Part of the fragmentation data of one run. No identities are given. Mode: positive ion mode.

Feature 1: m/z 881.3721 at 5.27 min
m/z;relative abundance
336.0028;15
392.0651;100
393.0677;10
448.1276;82
449.1305;10
535.1868;9
549.2070;10
577.2339;10
578.2409;10
593.1924;11
622.2307;86
623.2338;16
640.2412;10
684.2668;18

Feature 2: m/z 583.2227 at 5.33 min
m/z;relative abundance
307.0130;65
335.0078;35
359.1170;6
362.1161;21
363.0753;15
363.1202;5
391.0702;100
392.0752;18
409.0809;8
432.0968;19
443.1741;12
499.1637;6
531.1536;5
583.2188;50

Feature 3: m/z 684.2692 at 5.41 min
m/z;relative abundance
285.0289;14
314.1870;16
326.0551;15
394.0444;21
425.1269;22
469.1535;32
535.1884;16
549.2141;20
577.2339;15
593.1930;16
604.2206;36
622.2315;100
623.2352;26
666.2587;28

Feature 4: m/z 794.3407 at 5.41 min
m/z;relative abundance
307.0129;50
335.0077;32
363.0749;15
385.1975;43
391.0702;100
392.0674;59
401.1923;50
432.0965;20
433.2183;23
448.1279;49
579.2262;44
580.2296;11
597.2367;45
598.0546;11

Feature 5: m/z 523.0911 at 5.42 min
m/z;relative abundance
345.0044;4
346.0119;4
362.0071;12
363.0140;5
397.0240;4
402.0379;2
411.0135;7
424.0095;3
428.0175;4
466.0204;5
467.0284;55
468.0313;6
505.1054;5
523.0912;100

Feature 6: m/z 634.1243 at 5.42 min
m/z;relative abundance
298.0514;3
337.0815;4
342.0420;7
370.0369;11
381.0528;6
399.0635;5
427.0584;36
428.0621;5
445.0688;100
446.0725;14

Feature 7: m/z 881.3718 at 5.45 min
m/z;relative abundance
336.0031;13
392.0653;88
393.0681;10
448.1279;78
449.1308;12
549.2082;11
577.2344;10
578.2411;10
593.1926;12
622.2310;100
623.2339;21
640.2416;10
666.2583;11
684.2672;26

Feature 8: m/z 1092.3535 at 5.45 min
m/z;relative abundance
336.0027;16
345.0154;7
374.0547;5
392.0650;97
393.0678;10
448.1274;100
449.1304;13

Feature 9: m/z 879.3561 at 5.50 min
m/z;relative abundance
336.0032;14
392.0655;100
393.0682;12
438.2240;15
448.1280;90
449.1309;15
463.2281;5
535.1892;5
537.2089;7
595.2084;11
620.2280;5
638.2265;34
639.2316;15
682.2520;14

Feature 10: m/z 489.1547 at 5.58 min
m/z;relative abundance
278.9817;3
334.9947;3
336.0030;22
345.0156;10
350.0548;4
374.0549;5
392.0652;100
393.0680;12
448.1277;76
449.1308;12

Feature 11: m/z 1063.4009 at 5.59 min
m/z;relative abundance
363.1115;3
392.0652;18
419.1742;100
420.1773;10
448.1275;19

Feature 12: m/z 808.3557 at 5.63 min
m/z;relative abundance
316.2840;4
336.0030;12
345.0153;4
392.0655;95
393.0684;11
399.2136;7
406.0928;6
419.1743;15
420.1704;7
448.1280;100
449.1309;15
457.1907;5
611.2518;16
612.2552;4

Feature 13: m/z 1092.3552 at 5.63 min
m/z;relative abundance
336.0030;17
345.0156;7
374.0549;4
392.0652;99
393.0680;11
448.1276;100
449.1307;12

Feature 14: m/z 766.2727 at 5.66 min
m/z;relative abundance
60.0446;4
316.2838;6
336.0033;12
345.0161;4
374.0553;3
392.0655;87
393.0685;11
419.1740;7
448.1280;100
449.1310;16
525.1793;9
569.1689;17
570.1723;3

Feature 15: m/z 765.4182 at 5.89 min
m/z;relative abundance
60.0445;20
212.9713;32
230.9819;39
286.0604;60
287.0422;21
310.0594;20
311.0679;59
312.0757;80
318.2993;30
341.0784;19
392.0654;100
448.1279;86
507.2625;24
568.3153;65

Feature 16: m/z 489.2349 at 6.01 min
m/z;relative abundance
278.9819;3
334.9948;3
336.0031;21
345.0157;9
350.0548;4
374.0548;5
376.1508;36
377.1541;5
392.0653;100
393.0682;14
448.1278;78
449.1309;14
489.2343;22

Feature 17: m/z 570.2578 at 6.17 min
m/z;relative abundance
193.0467;42
212.0444;7
381.2025;100
382.2058;13
422.2289;4
528.1908;3
529.1937;8
570.2552;6

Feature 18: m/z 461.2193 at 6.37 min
m/z;relative abundance
190.0626;27
216.1015;7
272.1640;100
273.1673;10
429.2235;7
461.2128;9

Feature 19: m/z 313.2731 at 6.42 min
m/z;relative abundance
57.0337;30
57.0701;100
67.0542;16
69.0698;22
71.0854;82
81.0697;34
83.0854;31
85.1010;54
95.0853;55
97.1010;17
109.1010;28
123.1166;13
257.2516;11
296.3002;38

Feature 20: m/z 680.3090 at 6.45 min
m/z;relative abundance
270.0416;11
364.0713;12
412.1559;38
421.1408;13
438.1429;23
440.1878;12
442.2038;10
447.1180;10
465.1308;100
466.1345;14
609.2599;83
610.2626;17
637.2917;23
680.3074;43

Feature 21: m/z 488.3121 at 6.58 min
m/z;relative abundance
134.0000;4
184.0753;7
190.0625;100
191.0661;5
282.1481;4
300.1588;3
336.0032;14
345.0158;6
374.0552;4
392.0654;70
448.1279;54

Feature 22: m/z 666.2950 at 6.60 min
m/z;relative abundance
322.0603;9
350.0558;10
398.1408;12
407.1258;14
412.1568;25
424.1279;24
425.1275;11
433.1028;11
451.1151;100
452.1178;10
469.1508;23
595.2451;79
596.2490;15
623.2773;24

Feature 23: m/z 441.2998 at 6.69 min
m/z;relative abundance
69.0699;58
81.0698;42
83.0854;30
85.0647;20
95.0854;29
109.1010;19
119.0854;19
123.1166;20
167.0788;30
173.0959;22
267.1742;19
281.1905;29
423.2891;69
441.3024;100

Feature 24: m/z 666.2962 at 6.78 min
m/z;relative abundance
350.0555;11
398.1408;10
407.1252;14
412.1562;28
424.1279;28
434.1117;10
440.1883;9
451.1153;100
452.1184;13
469.1478;10
595.2452;92
596.2488;18
623.2762;27
666.2929;43

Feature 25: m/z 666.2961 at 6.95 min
m/z;relative abundance
184.0731;11
350.0549;10
407.1258;14
412.1561;28
424.1283;26
433.1010;9
434.1115;9
440.1884;11
451.1153;100
452.1176;12
595.2454;86
596.2487;16
623.2759;28
666.2939;40

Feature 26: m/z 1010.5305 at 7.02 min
m/z;relative abundance
412.1559;32
438.1432;16
440.1880;10
465.1307;69
483.2056;10
552.2010;10
609.2598;93
610.2626;16
623.2516;19
637.2915;28
680.3088;100
681.3112;17
813.4236;43
814.4276;11

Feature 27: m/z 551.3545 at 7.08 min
m/z;relative abundance
86.0962;3
124.9997;1
184.0730;35
184.1692;8
185.0767;3
185.1728;1
199.0938;1
465.2448;3
551.3549;100

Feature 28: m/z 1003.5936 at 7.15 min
m/z;relative abundance
364.0705;9
412.1555;31
421.1410;9
438.1428;17
440.1877;11
442.2028;8
465.1305;74
466.1333;8
483.2050;8
609.2595;100
610.2627;18
637.2910;29
680.3085;97
681.3115;20

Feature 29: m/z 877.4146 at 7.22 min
m/z;relative abundance
364.0705;28
392.0652;74
412.1560;33
438.1434;71
448.1279;87
465.1307;88
483.2060;31
607.2438;21
609.2594;83
610.2639;18
637.2912;25
662.2985;47
680.3093;100
681.3131;27

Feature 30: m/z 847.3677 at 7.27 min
m/z;relative abundance
175.1478;5
201.1634;11
336.0033;15
345.0161;6
350.0546;5
392.0655;100
393.0684;11
432.0967;15
448.1281;95
449.1324;17
476.1229;26
487.1141;4
606.2374;12
650.2626;7

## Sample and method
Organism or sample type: Alternaria
Mass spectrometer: Q Exactive
Material: fungal culture extract
Method: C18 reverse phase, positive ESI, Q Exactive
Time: 3 weeks
Extract: ethyl acetate
Project: Chemical and Genetic Fungal Diversity
